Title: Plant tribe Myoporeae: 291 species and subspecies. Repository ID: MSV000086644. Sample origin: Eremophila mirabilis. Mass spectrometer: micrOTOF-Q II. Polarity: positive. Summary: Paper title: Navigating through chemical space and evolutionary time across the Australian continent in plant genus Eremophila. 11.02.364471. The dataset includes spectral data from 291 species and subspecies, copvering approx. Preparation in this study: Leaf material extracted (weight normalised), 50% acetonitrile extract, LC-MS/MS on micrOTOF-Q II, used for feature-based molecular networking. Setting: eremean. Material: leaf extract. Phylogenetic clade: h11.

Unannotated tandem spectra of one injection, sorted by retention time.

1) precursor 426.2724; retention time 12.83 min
<productMz>269.228 95.085 287.240 147.116 121.102 119.088 107.085 135.117 133.100 161.134 149.133 173.133 109.101 93.070 373.232 213.165 175.150 81.068 159.116 187.149 123.117 270.230 145.102 227.181 177.165 131.087 199.146 203.175</productMz>
<intensity>999 510 480 439 439 404 376 362 345 345 340 328 319 315 308 306 304 291 285 272 266 259 253 232 223 208 208 200</intensity>

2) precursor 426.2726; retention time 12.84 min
<productMz>269.225 287.237 95.085 109.101 121.102 107.085 147.118 119.085 213.163 161.134 81.069 133.101 135.117 159.116 145.101 373.239 149.131 173.131 175.149 93.070 163.149 270.228 199.148 131.085 187.147 123.117 203.178 227.180</productMz>
<intensity>999 608 514 457 414 410 405 383 378 371 370 343 340 339 333 320 302 290 285 279 237 220 219 213 200 198 196 191</intensity>

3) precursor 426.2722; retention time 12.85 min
<productMz>269.225 95.085 287.235 161.132 213.164 109.100 121.102 147.117 135.117 119.085 93.069 133.101 373.236 81.070 173.132 107.086 270.230 159.118 145.100 149.133 105.069 123.117 175.148 227.178 177.162 187.149 163.147 203.176</productMz>
<intensity>999 615 544 524 507 491 484 471 439 390 383 340 330 327 323 297 296 292 279 266 258 258 253 229 218 211 199 193</intensity>

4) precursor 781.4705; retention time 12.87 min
<productMz>391.247 269.226 287.238 373.238 392.251 119.086 270.229 374.241 159.117 288.240 161.132 147.117 145.102 95.086 135.116 376.261 121.101 213.166 173.131 109.102 133.100 187.150 149.133 177.162 137.133 93.069 81.069 259.241</productMz>
<intensity>999 897 635 614 197 185 180 165 142 132 127 123 114 102 102 97 92 85 76 74 74 73 71 65 65 64 63 55</intensity>

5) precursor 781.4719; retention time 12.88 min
<productMz>391.248 269.227 373.236 287.237 392.251 119.085 270.229 374.240 159.118 145.101 288.238 147.117 161.133 95.086 109.100 213.164 133.100 187.149 135.116 121.102 175.146 199.148 177.162 229.198 173.132 376.262 93.070 149.133</productMz>
<intensity>999 955 729 664 233 213 210 201 167 160 142 140 130 123 116 95 94 91 89 88 78 72 72 71 70 70 69 68</intensity>

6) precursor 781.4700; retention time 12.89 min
<productMz>391.247 269.226 373.237 287.236 392.250 119.085 270.230 374.242 161.132 159.117 95.085 288.240 145.103 147.117 121.102 213.163 149.133 175.147 133.102 135.117 173.135 187.150 109.101 229.197 93.070 376.262 177.164 107.086</productMz>
<intensity>999 945 644 528 193 192 187 147 128 127 125 124 123 98 81 80 80 80 80 75 74 72 72 72 68 60 57 49</intensity>

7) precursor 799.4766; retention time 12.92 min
<productMz>391.248 373.237 269.225 287.234 392.252 374.240 270.230 288.243 119.085 145.098 173.130 159.116 259.244 147.115 135.128 95.087 203.177 393.254 149.132 93.068 393.304 201.168 409.241 375.257 187.149 163.144 177.162 137.128</productMz>
<intensity>999 404 374 304 219 94 83 75 58 55 48 44 40 39 38 37 37 36 35 33 33 33 32 32 31 30 29 27</intensity>

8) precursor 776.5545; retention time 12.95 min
<productMz>758.603 758.521 759.611 570.860 740.533 442.204 739.391 741.557</productMz>
<intensity>999 861 808 659 606 585 521 521</intensity>

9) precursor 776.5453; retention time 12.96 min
<productMz>759.639 758.541 107.088 759.552 254.856 287.309 392.271 740.546 123.115</productMz>
<intensity>999 580 564 526 450 435 435 397 374</intensity>

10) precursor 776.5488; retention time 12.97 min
<productMz>758.547 759.554 732.580 696.572 384.437 237.168 740.553</productMz>
<intensity>999 514 457 394 359 345 345</intensity>

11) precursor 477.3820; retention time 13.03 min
<productMz>147.116 203.179 221.190 95.085 204.186 222.197 148.117 149.122 119.085 175.139 122.108 69.069 123.127 129.066</productMz>
<intensity>999 768 686 259 198 125 119 85 72 72 67 54 54 54</intensity>

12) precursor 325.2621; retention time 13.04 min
<productMz>95.086 109.101 107.087 81.069 123.115 93.068 121.103 105.069 133.102 135.115 119.085 147.113 131.081 83.085 149.134 91.054 67.053 163.150 145.100 79.054 175.147 161.130 69.069 124.119 159.117 110.106 151.148 108.089</productMz>
<intensity>999 744 725 685 599 582 505 458 412 403 390 306 260 257 233 206 197 192 177 175 175 154 151 141 140 108 104 98</intensity>
